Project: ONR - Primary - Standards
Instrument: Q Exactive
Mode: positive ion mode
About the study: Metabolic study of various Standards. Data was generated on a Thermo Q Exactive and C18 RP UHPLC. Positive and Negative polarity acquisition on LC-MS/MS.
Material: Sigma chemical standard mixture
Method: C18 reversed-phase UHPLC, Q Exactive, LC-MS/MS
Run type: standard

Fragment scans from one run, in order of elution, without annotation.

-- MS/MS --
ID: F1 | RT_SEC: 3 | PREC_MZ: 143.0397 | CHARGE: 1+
MZ|Rel. Int.
60.9870|0.020
78.9972|0.065
84.9599|0.450
97.0077|0.233
102.0130|0.090
102.9703|0.062
120.0237|1.000
143.0402|0.023

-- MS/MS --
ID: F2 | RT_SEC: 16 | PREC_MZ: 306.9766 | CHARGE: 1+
MZ|Rel. Int.
90.9766|0.056
120.0118|0.042
132.0032|0.844
132.9128|0.056
144.1196|0.043
165.0172|0.040
184.1695|0.170
187.9735|0.436
188.9762|0.041
189.0988|0.045
219.9451|0.615
306.9768|1.000

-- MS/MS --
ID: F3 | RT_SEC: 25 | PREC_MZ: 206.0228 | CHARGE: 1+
MZ|Rel. Int.
73.0383|0.035
116.0532|0.031
155.0105|0.033
173.0221|0.181
183.0065|1.000
184.9859|0.245
198.1575|0.028
201.0167|0.032
206.0232|0.045

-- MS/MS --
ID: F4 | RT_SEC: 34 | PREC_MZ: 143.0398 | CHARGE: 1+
MZ|Rel. Int.
60.9870|0.040
78.9973|0.075
84.9599|0.354
97.0078|0.233
102.0132|0.084
102.9704|0.052
120.0238|1.000
143.0402|0.021

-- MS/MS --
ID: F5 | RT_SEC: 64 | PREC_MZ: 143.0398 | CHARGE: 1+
MZ|Rel. Int.
60.9869|0.021
78.9973|0.061
84.9599|0.379
97.0078|0.223
102.0132|0.078
102.9704|0.062
120.0238|1.000

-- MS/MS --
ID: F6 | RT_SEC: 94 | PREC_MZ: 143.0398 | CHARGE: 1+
MZ|Rel. Int.
60.9581|0.021
60.9869|0.034
78.9974|0.068
84.9599|0.432
97.0078|0.251
102.0131|0.086
102.9705|0.069
120.0238|1.000
143.0401|0.021

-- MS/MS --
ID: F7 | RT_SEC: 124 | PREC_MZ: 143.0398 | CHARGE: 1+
MZ|Rel. Int.
60.9583|0.030
60.9869|0.023
78.9973|0.062
79.0182|0.021
84.9599|0.280
97.0078|0.241
102.0131|0.080
102.9704|0.045
120.0238|1.000

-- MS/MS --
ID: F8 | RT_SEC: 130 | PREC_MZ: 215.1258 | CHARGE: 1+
MZ|Rel. Int.
74.0968|0.050
151.9381|0.153
157.0264|0.179
188.7901|0.039
215.1259|1.000

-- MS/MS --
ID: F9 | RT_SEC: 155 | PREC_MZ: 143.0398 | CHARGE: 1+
MZ|Rel. Int.
60.9581|0.023
60.9869|0.024
78.9973|0.057
84.9599|0.167
97.0078|0.224
102.0131|0.080
102.9702|0.033
120.0238|1.000

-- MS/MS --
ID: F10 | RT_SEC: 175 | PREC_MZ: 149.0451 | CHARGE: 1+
MZ|Rel. Int.
71.9295|0.058
73.0471|0.103
89.9398|0.133
91.0575|0.334
93.0367|0.117
97.0075|0.082
107.0854|0.096
107.9504|0.209
121.0283|0.133
122.0194|0.088
125.9609|0.278
130.0289|0.225
130.9659|0.198
149.0451|1.000

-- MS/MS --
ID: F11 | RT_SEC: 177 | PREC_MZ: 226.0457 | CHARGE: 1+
MZ|Rel. Int.
84.9597|0.092
101.9498|0.096
105.0337|0.620
143.9967|0.062
162.0070|0.095
203.0291|0.290
208.0353|0.249
226.0461|1.000

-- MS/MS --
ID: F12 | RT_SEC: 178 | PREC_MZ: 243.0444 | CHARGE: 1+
MZ|Rel. Int.
56.9653|0.052
105.0339|0.051
160.9909|0.023
179.0018|0.204
197.0123|1.000
198.0155|0.035
215.0230|0.289
220.0282|0.056
220.9928|0.047

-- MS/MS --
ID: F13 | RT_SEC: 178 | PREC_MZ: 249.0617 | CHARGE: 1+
MZ|Rel. Int.
99.0033|0.033
105.0336|0.472
122.0196|0.036
203.0295|0.308
208.0354|0.237
226.0459|1.000
226.9547|0.031
227.0486|0.065

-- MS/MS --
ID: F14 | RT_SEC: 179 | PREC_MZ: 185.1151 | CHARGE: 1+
MZ|Rel. Int.
60.9583|0.030
84.9599|1.000
102.9700|0.178
120.9651|0.033
120.9812|0.087
125.9864|0.059
132.1339|0.024
143.9971|0.186
148.1669|0.023
162.0082|0.156
185.1150|0.696

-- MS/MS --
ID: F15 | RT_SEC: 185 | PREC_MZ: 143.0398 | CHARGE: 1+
MZ|Rel. Int.
60.9582|0.056
60.9869|0.026
78.9972|0.062
79.0181|0.074
84.9599|0.113
88.0233|0.031
97.0077|0.239
102.0132|0.088
102.9705|0.020
120.0237|1.000
143.0400|0.023

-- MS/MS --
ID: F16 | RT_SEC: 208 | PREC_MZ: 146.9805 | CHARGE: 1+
MZ|Rel. Int.
64.9277|0.179
64.9551|0.042
85.0376|0.027
97.0076|0.168
105.9539|0.057
105.9632|0.040
122.0193|0.294
123.0229|0.187
123.9645|1.000
124.0151|0.764
128.9509|0.037
130.0288|0.133
142.0258|0.053
146.9814|0.030

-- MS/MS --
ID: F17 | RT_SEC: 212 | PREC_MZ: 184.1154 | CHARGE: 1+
MZ|Rel. Int.
60.9582|0.568
61.0110|0.065
79.0211|0.151
81.0702|0.247
84.9599|1.000
93.0366|0.179
95.0159|0.472
101.9843|0.205
102.9702|0.194
118.9675|0.077
119.9949|0.060
143.9972|0.139
161.0995|0.448
162.0077|0.146

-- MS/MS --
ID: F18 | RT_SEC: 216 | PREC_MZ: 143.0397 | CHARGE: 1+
MZ|Rel. Int.
60.9581|0.059
60.9870|0.028
70.0130|0.025
78.9973|0.053
79.0181|0.112
84.9599|0.119
88.0233|0.047
97.0077|0.233
102.0131|0.072
120.0237|1.000

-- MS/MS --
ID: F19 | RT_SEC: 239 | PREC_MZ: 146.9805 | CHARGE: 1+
MZ|Rel. Int.
64.9277|0.229
64.9551|0.089
97.0079|0.100
105.9539|0.116
105.9630|0.028
122.0190|0.202
123.0227|0.091
123.9645|1.000
124.0150|0.584
130.0291|0.046
142.0257|0.036
146.9809|0.036

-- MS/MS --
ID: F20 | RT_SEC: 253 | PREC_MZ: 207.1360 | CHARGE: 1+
MZ|Rel. Int.
84.9599|1.000
102.9703|0.156
120.9811|0.024
125.9864|0.143
143.9970|0.229
207.1363|0.033

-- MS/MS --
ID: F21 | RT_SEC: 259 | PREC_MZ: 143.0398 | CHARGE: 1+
MZ|Rel. Int.
56.9654|0.026
60.9582|0.097
60.9870|0.028
70.0129|0.050
78.9975|0.051
79.0182|0.177
84.9600|0.115
88.0234|0.096
97.0078|0.265
102.0131|0.084
102.9704|0.021
120.0238|1.000
143.0397|0.023

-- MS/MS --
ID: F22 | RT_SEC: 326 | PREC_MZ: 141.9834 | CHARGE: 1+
MZ|Rel. Int.
56.9653|0.098
59.9307|0.079
60.9582|0.158
70.0129|0.222
72.9373|0.085
75.1000|0.048
79.0181|1.000
88.0233|0.444
90.9478|0.028
97.0077|0.188
102.0131|0.064
113.9638|0.057
118.9676|0.613
120.0237|0.780

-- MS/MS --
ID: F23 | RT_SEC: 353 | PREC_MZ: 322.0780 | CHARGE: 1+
MZ|Rel. Int.
267.0002|0.044
281.0500|0.115
283.0305|0.118
299.0615|1.000
300.0615|0.146

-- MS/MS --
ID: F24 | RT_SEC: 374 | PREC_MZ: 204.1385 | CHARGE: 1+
MZ|Rel. Int.
56.9652|0.024
72.9374|0.078
113.9638|1.000
121.9578|0.029
131.9744|0.360
139.9823|0.094
154.9902|0.064
204.1389|0.311

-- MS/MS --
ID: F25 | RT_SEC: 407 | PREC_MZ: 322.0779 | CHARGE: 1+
MZ|Rel. Int.
281.0505|0.146
282.0518|0.028
283.0308|0.156
291.1248|0.020
299.0615|1.000
300.0631|0.158

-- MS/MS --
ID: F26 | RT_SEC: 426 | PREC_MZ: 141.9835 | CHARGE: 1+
MZ|Rel. Int.
56.9653|0.091
59.9307|0.048
60.9582|0.035
70.0129|0.197
79.0181|1.000
88.0233|0.450
97.0286|0.022
113.9639|0.023
118.9674|0.226
120.0239|0.032

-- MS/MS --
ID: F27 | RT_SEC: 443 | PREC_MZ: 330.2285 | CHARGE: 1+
MZ|Rel. Int.
66.8929|0.029
153.0034|0.167
155.0192|0.143
171.0142|1.000
172.0139|0.058
196.9913|0.033
205.8771|0.030
221.1035|0.053
223.1181|0.070
239.1129|0.352
240.1147|0.034
281.1125|0.033
307.2114|0.193

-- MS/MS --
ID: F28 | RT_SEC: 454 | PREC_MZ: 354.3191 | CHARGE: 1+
MZ|Rel. Int.
61.0110|0.246
73.0471|0.404
75.0265|0.126
77.0056|0.085
79.0212|0.263
91.0574|1.000
93.0366|0.300
95.0158|0.554
117.0728|0.255
131.0888|0.392
135.0842|0.066
285.0097|0.589
308.8987|0.075
331.3026|0.234

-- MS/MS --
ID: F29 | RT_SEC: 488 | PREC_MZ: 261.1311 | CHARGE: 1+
MZ|Rel. Int.
53.6239|0.045
56.2066|0.045
56.6532|0.042
58.7754|0.044
60.3623|0.050
65.4105|0.061
70.0365|0.059
152.6073|0.066
154.4712|0.062
261.1318|1.000

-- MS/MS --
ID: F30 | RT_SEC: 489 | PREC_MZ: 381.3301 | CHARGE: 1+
MZ|Rel. Int.
111.8445|0.042
129.0485|0.237
142.0606|0.039
145.0433|0.256
157.8467|0.037
171.0598|0.035
228.9968|0.041
363.3209|0.049
365.2996|0.046
381.3300|1.000

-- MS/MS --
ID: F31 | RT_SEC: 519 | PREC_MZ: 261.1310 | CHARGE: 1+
MZ|Rel. Int.
52.9588|0.041
98.1172|0.048
117.8355|0.042
143.0472|0.050
192.8302|0.050
253.0988|0.053
261.1311|1.000

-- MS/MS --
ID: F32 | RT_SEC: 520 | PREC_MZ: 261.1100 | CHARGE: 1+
MZ|Rel. Int.
145.9734|0.173
181.1219|0.158
261.1088|1.000

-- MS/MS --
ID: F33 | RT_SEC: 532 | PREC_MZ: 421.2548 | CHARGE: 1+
MZ|Rel. Int.
51.8979|0.049
146.9809|0.089
335.1665|0.159
337.1821|0.310
339.1976|0.357
357.2092|1.000
358.2096|0.077
375.2199|0.362
416.7181|0.089

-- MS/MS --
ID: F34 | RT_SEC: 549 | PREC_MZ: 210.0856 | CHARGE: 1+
MZ|Rel. Int.
88.9686|0.037
117.9597|0.255
118.9601|0.028
119.9571|0.122
128.9509|1.000
146.9616|0.629
150.0658|0.058
151.0481|0.154
152.0068|0.114
167.9873|0.029
168.0767|0.069
168.1125|0.031
169.9770|0.123
210.0874|0.031

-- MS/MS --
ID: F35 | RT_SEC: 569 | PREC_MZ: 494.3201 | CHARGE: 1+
MZ|Rel. Int.
57.0704|0.338
66.9704|0.043
91.0550|0.041
147.1180|0.057
253.0426|0.845
254.0460|0.066
309.1049|0.686
365.1683|1.000
365.2097|0.063
366.1718|0.068
400.6903|0.045
421.2311|0.359
477.2940|0.064
